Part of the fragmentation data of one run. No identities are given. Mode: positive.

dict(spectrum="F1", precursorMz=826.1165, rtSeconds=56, mz=[146.0606, 188.0717, 189.0736, 205.0980, 622.0284, 623.0294], i=[33, 333, 35, 113, 999, 126])

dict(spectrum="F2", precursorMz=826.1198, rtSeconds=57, mz=[188.0712, 205.0982, 622.0277, 623.0298], i=[341, 113, 999, 136])

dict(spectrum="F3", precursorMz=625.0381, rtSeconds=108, mz=[477.9900, 540.0060, 558.0171, 622.0287, 623.0314], i=[45, 116, 40, 999, 190])

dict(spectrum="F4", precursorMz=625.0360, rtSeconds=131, mz=[477.9903, 540.0063, 558.0170, 622.0287, 623.0317], i=[44, 119, 39, 999, 194])

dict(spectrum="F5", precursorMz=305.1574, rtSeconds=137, mz=[123.0820, 305.1593], i=[45, 999])

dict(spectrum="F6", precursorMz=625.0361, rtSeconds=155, mz=[477.9903, 540.0063, 558.0173, 622.0288, 623.0320], i=[47, 123, 41, 999, 190])

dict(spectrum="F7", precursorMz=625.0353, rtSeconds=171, mz=[477.9898, 540.0063, 558.0180, 622.0292, 623.0322], i=[47, 122, 40, 999, 190])

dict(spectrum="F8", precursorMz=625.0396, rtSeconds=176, mz=[477.9896, 540.0065, 558.0164, 622.0287, 623.0320], i=[50, 123, 38, 999, 185])

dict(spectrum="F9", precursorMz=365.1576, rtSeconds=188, mz=[181.0876, 305.1570, 306.1589, 363.1637, 365.1617], i=[32, 459, 34, 999, 97])

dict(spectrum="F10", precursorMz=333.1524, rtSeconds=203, mz=[97.0627, 109.0638, 123.0797, 137.0980, 139.0756, 157.0186, 169.0923, 333.1517], i=[47, 47, 52, 101, 47, 62, 51, 999])

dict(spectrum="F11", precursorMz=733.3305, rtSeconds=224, mz=[120.0801, 175.0714, 175.1183, 185.0557, 187.0728, 203.0671, 242.0791, 244.0949, 260.0898, 302.1032, 389.1294, 445.2535, 561.1749, 574.3000, 645.3342, 646.3369, 647.3297, 730.3576], i=[106, 180, 210, 278, 165, 195, 583, 150, 214, 133, 202, 725, 148, 569, 999, 299, 114, 156])

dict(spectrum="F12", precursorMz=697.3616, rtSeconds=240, mz=[125.0983, 339.1422, 341.1581, 355.1838, 499.2039, 697.3607], i=[16, 14, 18, 14, 13, 999])

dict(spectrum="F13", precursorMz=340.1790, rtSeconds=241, mz=[97.0652, 111.0058, 131.0688, 137.0603, 137.0985, 155.0697, 177.0919, 181.0826, 183.0638, 191.0712, 205.0849, 209.0772, 210.0912, 223.0959, 225.0725, 225.1051, 255.1206, 340.1831], i=[180, 176, 215, 270, 297, 248, 199, 311, 731, 182, 184, 999, 246, 313, 176, 233, 221, 207])

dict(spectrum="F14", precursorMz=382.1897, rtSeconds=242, mz=[89.0598, 99.0421, 113.0597, 123.0433, 133.0874, 139.0032, 163.0741, 189.0431, 195.0961, 197.0807, 277.1039, 305.1566, 331.1739, 347.1620, 375.1995, 379.6850, 380.1826, 382.1884], i=[115, 66, 66, 82, 78, 75, 77, 145, 71, 85, 84, 116, 124, 70, 75, 155, 97, 999])

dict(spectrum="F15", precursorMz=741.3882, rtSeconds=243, mz=[133.0893, 156.0748, 741.3881], i=[8, 5, 999])

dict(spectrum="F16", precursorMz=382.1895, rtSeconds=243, mz=[89.0593, 123.0433, 123.0798, 125.0642, 139.0073, 166.0555, 195.1029, 209.0795, 233.0754, 237.1134, 327.1794, 379.6891, 382.1882], i=[93, 142, 80, 85, 156, 91, 122, 117, 78, 107, 89, 108, 999])

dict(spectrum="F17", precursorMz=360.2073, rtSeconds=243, mz=[69.0328, 83.0489, 87.0443, 89.0622, 99.0424, 123.0436, 133.0876, 139.0735, 145.0189, 174.0755, 177.1129, 189.0425, 196.0877, 233.0717, 251.0798, 277.1025, 315.1610, 337.1717], i=[312, 430, 350, 860, 377, 449, 529, 402, 328, 408, 479, 857, 452, 999, 309, 362, 396, 780])

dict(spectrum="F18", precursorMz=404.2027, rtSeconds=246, mz=[89.0617, 99.0447, 123.0438, 133.0877, 161.0653, 163.0281, 189.0437, 207.0577, 255.1212, 287.1465, 305.1571, 347.1642, 349.1816, 391.1942, 393.2139, 401.1911, 401.6904, 404.2024], i=[33, 61, 35, 34, 31, 32, 40, 24, 27, 28, 38, 53, 34, 63, 25, 29, 58, 999])

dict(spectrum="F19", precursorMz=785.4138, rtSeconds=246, mz=[785.4135], i=[999])

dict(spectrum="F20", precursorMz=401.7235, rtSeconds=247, mz=[111.0420, 115.9598, 123.0405, 137.0578, 139.0073, 165.0510, 179.1057, 183.0761, 189.0400, 197.0796, 255.1271, 261.1300, 267.1199, 305.1555, 321.1170, 347.1645, 349.1832, 391.1891], i=[443, 520, 999, 709, 432, 552, 683, 545, 621, 868, 505, 458, 628, 585, 418, 723, 443, 432])

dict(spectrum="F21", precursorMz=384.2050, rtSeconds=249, mz=[83.0511, 97.0647, 107.0883, 112.9927, 123.0441, 137.0608, 151.0968, 181.0839, 197.0804, 205.0833, 209.0760, 210.0852, 223.1321, 237.1120, 255.1196, 259.0856, 277.0988, 384.2055], i=[205, 177, 168, 105, 162, 129, 107, 193, 157, 114, 202, 165, 110, 105, 224, 100, 104, 999])

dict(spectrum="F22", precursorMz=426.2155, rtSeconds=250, mz=[87.0444, 99.0433, 209.0779, 223.0950, 233.0710, 251.0785, 251.1281, 303.1413, 331.1708, 347.1714, 349.1815, 375.1975, 391.1946, 393.2043, 419.2221, 423.2054, 423.7054, 426.2149], i=[24, 25, 28, 28, 20, 28, 20, 34, 29, 54, 43, 32, 56, 40, 20, 59, 71, 999])

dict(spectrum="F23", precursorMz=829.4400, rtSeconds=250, mz=[95.0499, 177.1120, 199.0993, 209.0808, 211.0956, 249.1084, 281.1385, 313.1642, 371.1703, 415.1751, 431.1878, 644.0059, 829.4395], i=[6, 6, 6, 8, 7, 7, 6, 5, 6, 5, 6, 6, 999])

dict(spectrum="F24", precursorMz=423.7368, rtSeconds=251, mz=[69.0353, 89.0624, 99.0452, 111.0448, 133.0880, 157.0189, 177.1173, 181.0862, 189.0441, 233.0679, 237.1085, 251.1247, 277.0950, 287.1491, 303.1412, 349.1779, 391.1914, 401.1952], i=[561, 822, 999, 603, 586, 561, 548, 514, 535, 603, 645, 616, 540, 493, 531, 586, 768, 721])

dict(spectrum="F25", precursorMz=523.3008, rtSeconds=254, mz=[89.0603, 111.0444, 123.0791, 131.0692, 133.0866, 137.0629, 155.0704, 177.1135, 209.0806, 233.0697, 237.1115, 243.1234, 267.1228, 277.1070, 295.1484, 437.2345, 520.2610, 520.7625], i=[703, 249, 96, 104, 999, 151, 171, 195, 100, 123, 126, 111, 104, 100, 121, 141, 189, 167])

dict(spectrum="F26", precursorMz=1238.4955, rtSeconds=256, mz=[244.0936, 382.1733, 497.2004, 594.2171, 611.2430, 612.2386, 723.2581, 740.2846, 741.2864, 742.2938, 852.3040, 869.3262, 870.3286, 909.3240, 926.3481, 927.3480, 1073.4144, 1074.4177], i=[117, 172, 321, 113, 329, 131, 143, 999, 379, 130, 220, 402, 181, 200, 380, 188, 360, 239])

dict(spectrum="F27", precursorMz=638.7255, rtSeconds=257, mz=[120.0814, 121.0857, 166.0869, 240.1340, 337.1538, 440.1435, 454.1440, 482.6521, 483.1540, 491.6564, 492.1559, 542.6862, 565.1902, 565.6932, 566.1828, 611.3195, 630.2123, 638.7242], i=[999, 91, 180, 88, 87, 105, 110, 191, 124, 185, 92, 111, 385, 217, 81, 105, 85, 714])

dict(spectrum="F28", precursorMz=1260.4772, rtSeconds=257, mz=[354.1761, 430.1464, 611.2340, 740.2846, 741.2719, 742.2811, 764.2939, 765.2874, 869.3223, 870.3307, 891.3052, 893.3115, 1073.4197, 1074.4087, 1113.4160, 1221.4795, 1243.4448, 1260.4767], i=[10, 11, 16, 27, 17, 10, 48, 20, 13, 11, 17, 11, 14, 19, 21, 10, 14, 999])

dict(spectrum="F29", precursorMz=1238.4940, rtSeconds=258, mz=[373.1366, 382.1737, 497.1976, 611.2436, 612.2347, 723.2673, 740.2838, 741.2810, 742.2903, 852.3014, 869.3288, 870.3228, 909.3249, 910.3217, 926.3444, 927.3469, 1073.4150, 1074.4105], i=[148, 220, 379, 428, 190, 225, 999, 466, 208, 233, 499, 262, 211, 156, 401, 304, 462, 273])

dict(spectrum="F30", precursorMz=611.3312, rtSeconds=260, mz=[87.0460, 89.0613, 111.0449, 133.0860, 137.0605, 155.0696, 177.1127, 261.1336, 295.1156, 305.1605, 349.1850, 393.2137, 437.2347, 586.3038, 608.3167, 608.8194, 609.3185, 611.3241], i=[14, 45, 19, 68, 12, 14, 22, 16, 11, 24, 26, 25, 27, 15, 141, 114, 56, 999])

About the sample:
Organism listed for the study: Homo sapiens
Acquired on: maXis
Preparation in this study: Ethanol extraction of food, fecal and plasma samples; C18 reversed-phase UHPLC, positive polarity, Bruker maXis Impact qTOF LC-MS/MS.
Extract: ethanol
Method: C18 RP-UHPLC, positive polarity, Bruker maXis Impact
Title: CIAO C18-LC-MS/MS Positive Polarity
Tags: fecal, plasma, food
MassIVE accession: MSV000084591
